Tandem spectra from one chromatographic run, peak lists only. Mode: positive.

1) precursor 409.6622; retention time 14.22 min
- strong [> 20 %]: 391.2729 339.2071 286.1700 285.1478 283.1216
- weak [≤ 20 %]: 393.1948 392.2294 321.1171 311.1831 287.0539 284.1537 282.1420 267.1553 229.1136 217.0637 189.0190 161.0124 133.1321

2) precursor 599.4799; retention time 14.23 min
- strong [> 20 %]: 597.2623 583.2131 581.4868 580.2857 579.3120 568.2354 557.2664 555.2314 553.3501 541.2406 511.2748 501.4030 499.9953 467.2090 414.9924 405.1714
- weak [≤ 20 %]: 556.2636 483.3091

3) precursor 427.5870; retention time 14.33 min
- strong [> 20 %]: 381.2958
- weak [≤ 20 %]: 409.3144 408.3132 398.3110 395.1618 394.3261 384.1669 382.3568 339.0656 315.0721 309.2764 285.0672 267.1978 259.9351 241.1128 223.1155 215.1841 147.0677

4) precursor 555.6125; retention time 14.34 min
- strong [> 20 %]: 539.5737 539.2053 538.4940 537.3220 536.4427 521.6044 521.3937 520.4585 513.2172 511.2480 467.1782 300.1865 299.0914 298.2681 289.1440 193.0796
- weak [≤ 20 %]: 525.2474 282.1603

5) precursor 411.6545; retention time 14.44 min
- strong [> 20 %]: 394.2268 393.3122
- weak [≤ 20 %]: 383.3164 375.2766 353.2899 336.2892 335.1805 309.1885 287.1363 285.1318 269.1216 268.1462 267.1471 259.2189 213.0411 189.2047 173.1476 159.1010

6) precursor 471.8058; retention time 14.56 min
- strong [> 20 %]: 285.9519 172.0786
- weak [≤ 20 %]: 422.2094 395.1476 321.1771 319.1776 317.2122 309.8030 305.3384 290.3014 288.9249 288.2139 287.9393 287.2152 208.0375 174.0796 173.1210

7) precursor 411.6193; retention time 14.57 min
- strong [> 20 %]: 393.2634
- weak [≤ 20 %]: 394.3113 392.2504 383.2653 351.1669 341.0925 323.2631 309.1475 298.1858 287.1519 285.1231 283.1612 269.1384 268.1099 251.1974 227.0960 217.1004 213.1403

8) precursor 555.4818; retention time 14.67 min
- strong [> 20 %]: 538.6515 538.4352 537.2930 511.2792 449.1681 408.0862 385.1901 371.1784 300.3021 299.2628 298.2820
- weak [≤ 20 %]: 536.4670 467.1494 361.2797 329.1158 305.1929 301.2024 177.0037

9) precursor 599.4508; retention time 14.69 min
- strong [> 20 %]: 597.3728 582.5422 580.4310 556.3248 555.2587 433.2136 432.2280 405.2614 355.2737
- weak [≤ 20 %]: 581.2975 553.2695 537.1156 511.0826 493.1602 471.3974 399.1624 361.2182 330.2915

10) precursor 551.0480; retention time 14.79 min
- strong [> 20 %]: 298.3145
- weak [≤ 20 %]: 535.2023 533.2982 532.3888 465.3459 465.1097 425.1462 299.3656 297.3288 296.2454 258.2405

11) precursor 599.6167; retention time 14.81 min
- strong [> 20 %]: 597.4828 581.0717 580.4118 555.2745 537.2823 511.2323 475.2578 449.2296 433.3396 432.3029
- weak [≤ 20 %]: 582.5140 581.2537 565.3953 563.3762 525.5195 493.1308 423.0980 361.1322

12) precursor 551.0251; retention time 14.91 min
- strong [> 20 %]: 535.3969 533.2610 465.1488 425.1984 298.3377
- weak [≤ 20 %]: 534.2665 532.3644 531.4441 505.2283 467.2847 466.2939 465.2668 437.2002 426.2043 393.1303 299.3679 296.2087 287.1194

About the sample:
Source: Fungi
MS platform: amaZon X
Preparation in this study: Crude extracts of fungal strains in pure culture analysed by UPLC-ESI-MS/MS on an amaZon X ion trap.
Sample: setting: root endosphere isolate; method: UPLC-ESI-MS/MS, amaZon X; material: crude extract of pure fungal culture
Data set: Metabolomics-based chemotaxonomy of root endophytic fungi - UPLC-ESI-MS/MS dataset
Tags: Endophytes, Fungi
